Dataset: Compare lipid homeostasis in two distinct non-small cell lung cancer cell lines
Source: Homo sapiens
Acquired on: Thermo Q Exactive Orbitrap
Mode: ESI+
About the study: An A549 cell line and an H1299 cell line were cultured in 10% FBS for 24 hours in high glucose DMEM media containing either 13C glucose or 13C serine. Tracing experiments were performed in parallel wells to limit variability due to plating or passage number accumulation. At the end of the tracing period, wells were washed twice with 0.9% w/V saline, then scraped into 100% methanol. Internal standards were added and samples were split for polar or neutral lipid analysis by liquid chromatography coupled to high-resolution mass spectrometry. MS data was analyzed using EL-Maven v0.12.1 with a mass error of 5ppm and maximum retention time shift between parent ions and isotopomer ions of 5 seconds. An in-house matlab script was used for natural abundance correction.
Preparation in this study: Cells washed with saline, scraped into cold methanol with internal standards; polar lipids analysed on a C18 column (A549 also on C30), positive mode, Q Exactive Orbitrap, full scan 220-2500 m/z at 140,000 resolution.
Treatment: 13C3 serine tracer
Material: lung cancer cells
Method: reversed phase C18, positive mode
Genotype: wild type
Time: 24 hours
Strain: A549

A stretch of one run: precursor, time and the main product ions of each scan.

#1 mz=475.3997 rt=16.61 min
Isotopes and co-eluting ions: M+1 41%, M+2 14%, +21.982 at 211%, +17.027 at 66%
20-100%: 64.9773; 74.0578; 91.9978; 99.9037; 116.9494; 137.0572; 171.0133; 232.8150; 356.1869.

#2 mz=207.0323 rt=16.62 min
20-100%: 60.0557; 61.9701; 64.9773; 109.1018; 123.1160; 133.1016; 143.1642; 159.8095; 207.0313.

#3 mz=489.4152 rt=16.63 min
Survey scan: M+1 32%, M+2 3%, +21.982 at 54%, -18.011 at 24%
20-100%: 93.1929; 133.3783; 185.0744; 205.9683; 451.3092.

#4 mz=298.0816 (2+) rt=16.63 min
20-100%: 300.0616. 5-20%: 282.0504; 284.0303. 0-5%: 73.0466; 91.0571; 226.0426; 266.0205; 267.9992; 283.0302.

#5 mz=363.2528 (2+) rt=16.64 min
20-100%: 57.0700; 149.0231. 0-5%: 50.4799; 57.4267; 59.9855; 60.6243; 67.0823; 67.6745; 96.6162; 97.6623; 99.1167; 118.7263; 120.8651; 121.8986; 128.5651; 167.0332; 218.8097; 230.4882; 346.7343; 355.3777.

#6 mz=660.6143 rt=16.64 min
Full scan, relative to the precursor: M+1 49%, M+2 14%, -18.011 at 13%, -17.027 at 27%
20-100%: 171.0137; 391.3054; 643.5911. 5-20%: 153.0034; 155.0188; 264.2677. 0-5%: 89.0597; 91.9974; 174.0240; 197.8012; 410.6855; 490.5558; 592.9435.

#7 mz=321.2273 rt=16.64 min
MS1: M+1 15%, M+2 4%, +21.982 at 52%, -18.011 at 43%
20-100%: 57.0699; 66.9262; 67.0667; 80.9478; 98.9838; 104.9920; 129.0669; 214.0180; 256.8672; 285.1310; 316.0922.

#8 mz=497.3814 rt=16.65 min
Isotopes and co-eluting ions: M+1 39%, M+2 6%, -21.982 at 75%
20-100%: 54.7566; 58.5101; 64.1430; 67.1517; 103.3181; 171.6133; 190.3436; 209.2768; 277.4099; 296.5353; 355.1844; 420.1237; 497.3775.

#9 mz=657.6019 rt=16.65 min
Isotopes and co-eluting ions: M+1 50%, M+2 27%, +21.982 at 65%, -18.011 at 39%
20-100%: 105.0698; 191.0451; 198.0370; 358.3109; 384.3261. 5-20%: 62.0152; 81.9634.

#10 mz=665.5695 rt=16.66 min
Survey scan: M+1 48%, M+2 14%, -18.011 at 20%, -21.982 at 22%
20-100%: 91.9910; 100.1120; 364.3573; 381.3825; 383.3982; 647.6390; 665.5657. 5-20%: 63.9620; 221.9825; 316.9086; 436.8466.

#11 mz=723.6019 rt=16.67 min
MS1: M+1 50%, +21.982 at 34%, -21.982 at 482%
20-100%: 723.5966. 5-20%: 96.0827; 238.1702; 356.2935.

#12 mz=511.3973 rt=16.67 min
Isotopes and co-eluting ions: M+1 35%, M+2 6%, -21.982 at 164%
20-100%: 64.0187; 195.0755; 287.1147; 304.3482; 355.1705; 443.1292; 511.3966.

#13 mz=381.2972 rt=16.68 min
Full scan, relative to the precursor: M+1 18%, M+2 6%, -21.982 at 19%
20-100%: 381.2931. 5-20%: 52.9914; 60.9366; 78.0203; 85.8975; 85.9032; 89.0519; 108.8557; 213.9586; 356.9171.

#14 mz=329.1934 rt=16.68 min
20-100%: 98.9840. 5-20%: 121.0995; 121.1323; 123.0415; 129.0178; 151.0343; 197.0776; 219.0944; 255.1195.

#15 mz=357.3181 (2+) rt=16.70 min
20-100%: 95.0157. 5-20%: 61.0105; 77.0051; 79.0207; 105.0364; 131.0883. 0-5%: 51.5956; 67.2363; 70.8508; 75.0260; 93.0366; 103.1765; 113.0265; 117.0724; 209.0779; 352.0673.

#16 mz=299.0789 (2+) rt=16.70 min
20-100%: 301.0587. 5-20%: 283.0473; 285.0274. 0-5%: 54.6374; 57.0702; 58.1681; 73.0468; 91.0571; 98.4084; 110.4674; 147.3738; 225.9120; 227.0381; 262.2208; 267.0162; 268.9973.

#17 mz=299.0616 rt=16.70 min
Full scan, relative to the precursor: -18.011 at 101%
20-100%: 283.0479; 285.0275; 299.0624. 5-20%: 73.0467; 80.9482; 91.0572; 105.0706; 135.0030; 187.1257; 267.0182; 268.9964; 272.2464; 281.0598. 0-5%: 79.1024.

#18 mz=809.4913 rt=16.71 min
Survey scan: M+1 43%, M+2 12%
20-100%: 63.9445; 119.0437; 126.9563; 344.3175; 356.1750; 459.1650; 697.9009; 737.9027.

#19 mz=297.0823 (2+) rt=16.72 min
20-100%: 299.0611. 5-20%: 281.0502; 283.0299. 0-5%: 73.0467; 91.0573; 225.0426; 265.0189; 266.9984.

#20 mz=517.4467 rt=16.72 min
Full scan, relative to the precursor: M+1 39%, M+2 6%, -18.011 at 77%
20-100%: 89.0239; 103.1247; 265.2374; 325.9760; 473.7162; 477.5437.

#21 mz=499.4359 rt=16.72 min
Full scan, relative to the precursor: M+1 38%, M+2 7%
20-100%: 171.0136. 5-20%: 153.0031; 155.0188; 223.1175; 239.1122; 391.3023; 475.3983. 0-5%: 67.9814; 137.0078; 221.1020; 272.8391; 317.7708; 358.0909.

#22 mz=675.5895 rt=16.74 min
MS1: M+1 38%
20-100%: 76.0381; 176.0844; 242.0656; 272.7977; 366.4533; 421.4303; 503.5240; 675.5886.

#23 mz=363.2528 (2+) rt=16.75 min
20-100%: 57.0700; 149.0231. 0-5%: 50.3487; 54.0832; 56.4942; 64.7808; 65.3717; 80.9475; 89.0161; 99.1167; 99.6160; 103.4016; 111.5288; 239.1126; 383.6166.

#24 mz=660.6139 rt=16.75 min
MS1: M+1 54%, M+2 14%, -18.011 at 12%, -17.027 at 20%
20-100%: 171.0137; 391.3047; 643.5868. 5-20%: 153.0031; 155.0186. 0-5%: 77.9398; 88.9831; 137.0084; 227.9378; 264.2687; 273.9472; 374.4529.

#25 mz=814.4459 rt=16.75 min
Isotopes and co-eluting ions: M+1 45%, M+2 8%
20-100%: 91.9985; 112.1172; 144.8538; 184.0736; 221.2418; 270.7799; 323.6591; 435.2222; 635.9818.

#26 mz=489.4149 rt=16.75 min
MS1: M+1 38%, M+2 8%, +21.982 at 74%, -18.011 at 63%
20-100%: 62.9841; 104.9920; 111.9510; 126.8762; 299.1474; 311.6633; 358.0131; 451.7236; 474.6838.

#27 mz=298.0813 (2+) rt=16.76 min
20-100%: 300.0617. 5-20%: 282.0502; 284.0305. 0-5%: 73.0467; 91.0572; 226.0422; 267.9983; 283.0297.

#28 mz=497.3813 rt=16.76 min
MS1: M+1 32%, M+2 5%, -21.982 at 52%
20-100%: 50.9438; 59.9808; 331.1927; 357.1473; 497.3804.

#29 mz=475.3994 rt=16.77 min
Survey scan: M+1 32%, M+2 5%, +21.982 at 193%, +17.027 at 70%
20-100%: 64.9773; 171.0135. 5-20%: 56.8921; 167.8637; 236.9563; 290.1698; 423.0757.

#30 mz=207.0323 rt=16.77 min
20-100%: 60.0557; 95.0853; 99.9761; 107.0851; 122.9420; 133.1355; 165.0906; 189.1650; 207.0321.

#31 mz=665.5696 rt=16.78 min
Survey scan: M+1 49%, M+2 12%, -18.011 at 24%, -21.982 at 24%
20-100%: 100.1119; 126.8922; 174.0713; 272.8958; 283.2600; 314.1683; 366.3701; 381.3809; 383.3973; 432.5153; 483.8348; 647.6418; 665.5624. 5-20%: 66.9760; 102.9863; 125.9874.

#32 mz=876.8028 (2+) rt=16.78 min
20-100%: 83.0854; 95.0854; 109.1010; 184.0727; 185.0762; 265.2511; 577.5132; 603.5275; 872.6807. 5-20%: 67.0542; 67.2480; 67.3270; 67.5060; 81.0697; 123.1176; 147.3368; 162.2905; 200.5676; 241.5675; 289.1920; 298.4742; 310.9880; 614.0848.

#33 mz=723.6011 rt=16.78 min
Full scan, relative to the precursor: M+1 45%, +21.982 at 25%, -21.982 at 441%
20-100%: 723.5965. 5-20%: 95.9417; 187.1455; 218.8989; 220.1782; 577.4934; 638.7617.

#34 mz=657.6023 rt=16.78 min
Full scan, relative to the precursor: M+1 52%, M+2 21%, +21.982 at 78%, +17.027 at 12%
20-100%: 105.0698; 358.3115; 362.7162; 384.3249. 5-20%: 89.1012; 195.8810; 228.2238; 292.3191; 381.8567; 628.4468.

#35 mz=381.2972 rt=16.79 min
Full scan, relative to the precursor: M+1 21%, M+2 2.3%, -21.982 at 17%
20-100%: 272.7837; 356.3354; 381.2940. 5-20%: 84.0632; 174.7991; 215.0939; 296.2470.

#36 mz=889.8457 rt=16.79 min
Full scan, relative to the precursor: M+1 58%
20-100%: 62.0198; 91.0572; 109.1007; 229.2068; 271.9550; 322.9936; 585.5624; 618.5976; 755.4117; 862.0214.

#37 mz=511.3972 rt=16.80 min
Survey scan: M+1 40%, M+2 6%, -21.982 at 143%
20-100%: 63.9865; 91.9974; 105.0912; 142.8138; 193.9538; 313.8056.

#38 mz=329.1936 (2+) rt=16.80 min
20-100%: 98.9841. 5-20%: 51.2408; 63.2591; 70.2483; 78.8044; 80.0234; 99.4559; 123.0415; 126.8891; 137.0572; 174.9915; 181.0831; 183.0622; 197.0781; 255.1209. 0-5%: 51.5255; 53.7609; 59.5691; 63.0601.

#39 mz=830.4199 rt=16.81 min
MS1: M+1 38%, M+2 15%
20-100%: 91.9975; 220.7458; 363.7598; 400.4766; 720.0415; 739.9047; 774.4530.

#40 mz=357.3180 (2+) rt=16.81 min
20-100%: 95.0157. 5-20%: 61.0105; 75.0261; 77.0052; 79.0211; 105.0367; 117.0727; 209.0787. 0-5%: 50.3937; 53.8455; 56.0203; 61.5570; 64.2247; 69.8984; 88.2079; 93.0362; 113.0262; 121.1435; 131.0884; 355.1398.

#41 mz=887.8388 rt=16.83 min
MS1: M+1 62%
20-100%: 69.0698; 83.0855; 104.9842; 122.9299; 129.9643; 228.8702; 241.1898; 367.4297; 544.9164; 588.5519; 631.0469.

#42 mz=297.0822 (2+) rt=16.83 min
20-100%: 283.0298; 299.0609. 5-20%: 281.0499. 0-5%: 73.0467; 91.0571; 225.0427; 265.0192; 266.9985.

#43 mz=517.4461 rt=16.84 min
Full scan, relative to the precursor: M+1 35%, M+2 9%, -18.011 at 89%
20-100%: 66.0988; 80.9478; 117.0323; 120.9067; 123.0408; 355.3092; 493.9461.

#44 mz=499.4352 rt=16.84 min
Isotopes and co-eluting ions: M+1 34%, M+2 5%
20-100%: 155.0186; 171.0137. 5-20%: 153.0030; 223.1177; 239.1129; 391.3047; 475.3974. 0-5%: 59.0175; 62.9363; 89.8834; 91.9911; 121.1353; 137.0082; 137.1119; 192.9525; 193.1486; 221.1025; 251.1439; 420.8656.

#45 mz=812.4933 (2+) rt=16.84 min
20-100%: 57.4132; 75.7107; 77.6076; 77.6508; 77.9802; 95.3780; 206.1904; 207.9975; 215.9468; 240.2426; 264.4515; 292.2545; 458.8765; 787.1179.

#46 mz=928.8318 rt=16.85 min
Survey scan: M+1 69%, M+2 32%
20-100%: 69.0696; 71.0854; 81.0700; 83.0853; 93.0689; 95.0855; 108.1374; 135.1154; 184.0733; 462.1724; 577.5206; 655.1636; 696.2681; 696.5939.

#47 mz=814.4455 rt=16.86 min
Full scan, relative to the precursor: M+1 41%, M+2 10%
20-100%: 58.9810; 216.8461; 256.2354; 299.1511; 498.5782; 505.4052; 814.4399.

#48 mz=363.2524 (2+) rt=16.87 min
20-100%: 57.0700; 149.0231. 0-5%: 91.9986; 99.1171; 120.7868; 130.0117; 142.4950; 167.0330; 215.3208; 316.5960; 378.9904.

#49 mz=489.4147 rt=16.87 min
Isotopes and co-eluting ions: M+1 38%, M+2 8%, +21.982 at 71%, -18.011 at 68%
20-100%: 80.0268; 89.1236; 124.9967; 144.1010; 252.1435; 253.9755; 296.0194.

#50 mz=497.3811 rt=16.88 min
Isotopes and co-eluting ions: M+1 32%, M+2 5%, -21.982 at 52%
20-100%: 60.9573; 88.9640; 91.9909; 143.8194; 271.7303; 287.7105; 347.3244; 381.7009; 472.3501; 497.3788.

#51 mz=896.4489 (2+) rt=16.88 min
20-100%: 104.9923; 215.5636; 359.0105; 483.4850; 575.3022. 5-20%: 69.0694; 93.6583; 124.2858; 146.9815; 184.1134; 236.2957; 305.5167; 320.2024.
